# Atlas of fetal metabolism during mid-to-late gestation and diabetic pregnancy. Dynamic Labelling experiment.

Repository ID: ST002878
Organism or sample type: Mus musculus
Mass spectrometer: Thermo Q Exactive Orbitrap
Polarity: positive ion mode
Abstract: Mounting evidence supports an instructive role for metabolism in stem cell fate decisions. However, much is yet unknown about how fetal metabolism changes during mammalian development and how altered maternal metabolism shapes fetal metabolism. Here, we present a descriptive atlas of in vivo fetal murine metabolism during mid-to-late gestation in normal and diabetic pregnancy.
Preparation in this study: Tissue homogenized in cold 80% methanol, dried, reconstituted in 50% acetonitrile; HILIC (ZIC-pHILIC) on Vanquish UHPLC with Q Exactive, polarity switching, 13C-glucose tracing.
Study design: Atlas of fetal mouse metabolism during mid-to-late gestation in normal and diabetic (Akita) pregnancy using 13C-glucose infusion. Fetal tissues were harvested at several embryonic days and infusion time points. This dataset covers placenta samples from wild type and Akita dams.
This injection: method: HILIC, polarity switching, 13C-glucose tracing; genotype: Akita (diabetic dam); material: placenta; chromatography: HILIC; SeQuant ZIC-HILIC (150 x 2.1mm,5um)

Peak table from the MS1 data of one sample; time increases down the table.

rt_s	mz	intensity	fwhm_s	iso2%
1423	78.9560	2.9e3	52	-
1426	445.1180	3.1e3	17	-
1426	158.0960	2.8e3	76	-
1426	193.0013	2.6e3	55	-
1426	262.1427	2.3e3	79	-
1430	95.0858	5.6e4	17	-
1430	446.9988	3.6e3	35	-
1430	584.8049	3.2e3	96	-
1430	241.2154	3.2e3	72	-
1433	369.0218	7.1e4	59	75
1433	140.0680	5.8e3	96	-
1433	272.2574	3.0e3	79	-
1433	225.1226	2.2e3	72	-
1437	413.0115	1.2e4	55	81
1437	212.1638	3.0e3	76	-
1437	477.8442	2.5e3	27	-
1440	319.2830	2.9e3	62	-
1443	112.1079	2.6e4	41	-
1443	266.9137	2.8e3	52	-
1443	91.0950	2.6e3	31	-
1443	331.0009	2.3e3	69	-
1447	251.1997	2.6e3	65	-
1450	95.0857	6.9e4	21	-
1450	87.0444	3.0e3	90	-
1450	117.0697	2.5e3	96	-
1450	659.7753	2.2e3	24	-
1454	370.1846	2.9e3	24	-
1454	242.2833	2.7e3	31	-
1454	412.8696	2.2e3	24	-
1454	336.3244	2.2e3	24	-
1457	530.4058	3.1e3	28	-
1457	334.8642	2.6e3	48	-
1457	139.0860	2.3e3	31	-
1461	376.2581	2.7e3	41	-
1461	227.1383	2.1e3	24	-
1464	112.0987	4.3e3	62	-
1464	160.9009	3.1e3	117	-
1467	112.1243	4.4e3	100	-
1467	186.9114	2.5e3	24	-
1471	137.0246	3.2e3	38	-
1471	120.0555	3.0e3	103	-
1471	226.1066	3.0e3	154	-
1471	416.2131	2.5e3	45	-
1471	291.1692	2.4e3	38	-
1474	128.9483	2.9e4	79	-
1474	96.0808	2.9e3	45	-
1474	177.1268	1.9e3	34	-
1478	95.0857	7.9e4	28	-
1478	170.9498	2.6e3	69	-
1478	215.1636	2.0e3	48	-
1481	112.1082	3.0e4	65	-
1481	225.1842	2.6e3	48	-
1485	185.1168	3.2e3	144	-
1485	140.0701	2.6e3	147	-
1485	544.7958	2.4e3	34	-
1485	204.1224	2.3e3	38	-
1485	153.1019	2.1e3	34	-
1485	285.1795	2.0e3	20	-
1488	102.9744	2.4e3	93	-
1492	625.7835	5.1e3	34	-
1492	157.0850	3.5e3	168	-
1492	249.1839	3.0e3	17	-
1495	380.8985	2.9e3	41	-
1498	244.1900	2.7e3	62	-
1498	226.1220	2.3e3	27	-
1498	200.2005	2.0e3	38	-
1502	88.0760	8.9e4	34	-
1502	128.9487	2.6e4	109	-
1502	487.8398	3.5e3	166	-
1502	163.1153	3.3e3	179	-
1502	526.4291	3.1e3	97	-
1502	136.0866	2.6e3	52	-
1502	286.2731	2.3e3	27	-
1505	112.1020	3.9e3	21	-
1505	149.0958	2.4e3	41	-
1505	299.2570	2.4e3	24	-
1509	112.0992	4.8e3	48	-
1509	550.8354	3.4e3	62	-
1509	406.2208	3.1e3	140	-
1509	361.0318	3.0e3	137	-
1509	321.0399	3.0e3	103	-
1509	96.0447	2.7e3	72	-
1509	197.1167	2.4e3	35	-
1512	327.3356	3.1e3	124	-
1512	477.8444	3.0e3	24	-
1512	446.4243	3.0e3	120	-
1512	198.1847	2.8e3	130	-
1516	121.0646	2.8e3	35	-
1516	252.9965	2.7e3	65	-
1516	128.9743	2.2e3	31	-
1519	234.9120	6.6e3	65	-
1519	548.8627	3.5e3	45	-
1519	141.1382	3.1e3	117	-
1519	214.1795	2.8e3	27	-
1519	206.0663	2.0e3	21	-
1523	112.1081	3.5e4	79	-
1523	128.9485	3.0e4	120	-
1523	594.7999	6.5e3	163	-
1523	762.7625	4.4e3	163	-
1523	844.7716	3.8e3	187	-
1523	171.1011	3.6e3	35	-
1526	95.0858	8.6e4	62	-
1526	100.0759	4.6e4	113	-
1526	950.7365	3.4e3	96	-
1526	541.3970	3.0e3	28	-
1526	380.8986	2.9e3	61	-
1526	447.3457	2.8e3	41	-
1529	128.9629	5.5e3	86	-
1529	112.1211	5.1e3	113	-
1529	244.1900	3.1e3	24	-
1529	445.1180	3.1e3	31	-
1529	910.7188	3.1e3	157	-
1529	241.2154	2.9e3	55	-
1529	237.1842	2.7e3	21	-
1529	152.1065	2.2e3	41	-
1533	251.1997	3.1e3	44	-
1533	331.0010	2.9e3	58	-
1536	625.7843	5.3e3	27	-
1536	711.7533	3.3e3	62	-
1536	554.8125	2.7e3	88	-
1536	112.1296	2.6e3	31	-
1536	279.1000	2.5e3	55	-
1540	90.0916	3.6e4	89	-
1540	689.7722	3.0e3	103	-
1540	336.3246	2.7e3	51	-
1540	132.1016	2.6e3	78	-
1540	416.2132	2.4e3	38	-
1543	112.1087	2.7e4	17	-
1543	751.7723	4.0e3	160	-
1543	634.8175	3.4e3	86	-
1543	234.9048	3.3e3	17	-
1543	157.1218	3.0e3	64	-
1543	488.4152	2.7e3	27	-
1543	183.1375	2.7e3	17	-
1543	146.1647	2.4e3	24	-
1543	149.1322	2.3e3	72	-
1543	130.0495	2.2e3	21	-
1546	118.0683	2.8e3	65	-
1546	404.4330	2.8e3	88	-
1546	610.7672	2.7e3	51	-
1546	274.2729	2.6e3	24	-
1546	179.1062	2.5e3	41	-
1546	813.7714	2.3e3	17	-
1550	729.7906	3.4e3	31	-
1550	793.7633	3.3e3	17	-
1550	382.8770	3.1e3	120	-
1550	477.8446	3.1e3	54	-
1553	230.2470	2.2e4	41	-
1553	112.1250	5.5e3	58	-
1553	771.7814	3.0e3	41	-
1553	291.1693	2.8e3	64	-
1553	299.3047	2.7e3	58	-
1557	625.8001	4.7e3	47	-
1557	848.7169	4.1e3	150	-
1557	163.0384	3.1e3	99	-
1560	100.0759	4.8e4	98	-
1560	605.7907	7.8e3	111	-
1560	740.7805	4.4e3	101	-
1560	134.0710	2.7e3	37	-
1564	716.8267	3.0e3	108	-
1564	773.7534	2.6e3	48	-
1567	813.7722	2.7e3	30	-
1567	294.8724	2.2e3	37	-
1570	137.0246	2.7e3	47	-
1570	153.1019	2.7e3	31	-
1574	128.9490	2.3e4	31	-
1574	183.1376	3.1e3	14	-
1574	370.0251	2.8e3	47	-
1574	584.8053	2.5e3	23	-
1574	187.0959	2.1e3	24	-
1577	510.3968	3.1e3	91	-
1577	314.3042	2.6e3	37	-
1577	283.2815	2.2e3	24	-
1577	215.0937	2.1e3	48	-
1581	244.1323	2.5e3	30	-
1581	121.0646	2.5e3	41	-
1581	537.1633	2.3e3	47	-
1584	90.0916	3.7e4	54	-
1584	709.7811	5.1e3	133	-
1584	541.3970	3.0e3	111	-
1584	412.3196	2.7e3	27	-
1584	824.7633	2.5e3	44	-
1584	132.0650	2.5e3	164	-
1584	85.0651	2.4e3	74	-
1584	194.0795	2.2e3	33	-
1584	244.1900	2.2e3	37	-
1584	285.1796	2.2e3	44	-
1584	167.1427	2.0e3	20	-
1587	700.7643	2.5e3	33	-
1590	711.7529	3.6e3	47	-
1590	866.7575	3.5e3	44	-
1590	771.7805	2.3e3	34	-
1590	136.0866	2.3e3	64	-
1594	625.7836	4.2e3	40	-
1594	106.9889	2.9e3	20	-
1594	645.8084	2.8e3	71	-
1594	283.1019	2.1e3	17	-
1597	202.2159	8.1e3	37	-
1597	171.1012	4.2e3	81	-
1597	118.0683	2.0e3	27	-
1601	117.0697	2.6e3	71	-
1601	488.4148	2.3e3	20	-
1601	234.0699	2.1e3	23	-
1601	286.2731	2.1e3	17	-
1604	255.2308	2.4e3	30	-
1607	234.9119	4.1e3	67	-
1607	304.2987	3.9e3	34	-
1610	625.8003	3.7e3	30	-
1610	166.0859	2.8e3	34	-
1610	412.8701	2.4e3	27	-
1610	382.8770	2.4e3	13	-
1610	156.1096	2.1e3	30	-
1621	554.8119	2.3e3	20	-
1621	145.9851	2.1e3	31	-
1624	95.0858	9.2e4	31	-
1624	112.1213	3.9e3	108	-
1624	550.8356	3.2e3	77	-
1624	866.7250	3.1e3	67	-
1628	88.0760	9.2e4	44	-
1628	90.0916	3.8e4	30	-
1628	572.8035	3.1e3	64	-
1628	136.0866	2.2e3	34	-
1631	212.0838	5.7e3	146	-
1631	199.0959	2.9e3	67	-
1631	457.4152	2.7e3	47	-
1631	499.4061	2.6e3	77	-
1631	187.0960	2.4e3	47	-
1631	169.1330	2.3e3	24	-
1631	271.1158	2.1e3	61	-
1634	163.1153	2.6e3	64	-
1634	291.1693	2.5e3	20	-
1634	229.1986	2.3e3	30	-
1634	361.0320	2.2e3	20	-
1638	112.1080	3.8e4	77	-
1641	106.9890	2.7e3	27	-
1641	157.1219	2.6e3	17	-
1641	163.0385	2.5e3	77	-
1644	100.0759	4.5e4	30	-
1644	128.9493	1.4e4	23	-
1644	140.0695	2.4e3	67	-
1648	249.1841	2.3e3	23	-
1648	112.0173	1.8e3	30	-
1648	146.0807	1.8e3	23	-
1648	269.2464	1.7e3	17	-
1651	659.7749	2.5e3	20	-
1651	129.1271	2.4e3	64	-
1651	197.1168	2.2e3	20	-
1654	90.0916	3.9e4	23	-
1658	822.7896	2.6e3	30	-
1658	149.0958	2.5e3	54	-
1658	393.4424	2.0e3	27	-
1661	279.1003	2.6e3	20	-
1661	252.9963	2.1e3	14	-
1661	382.8771	2.0e3	17	-
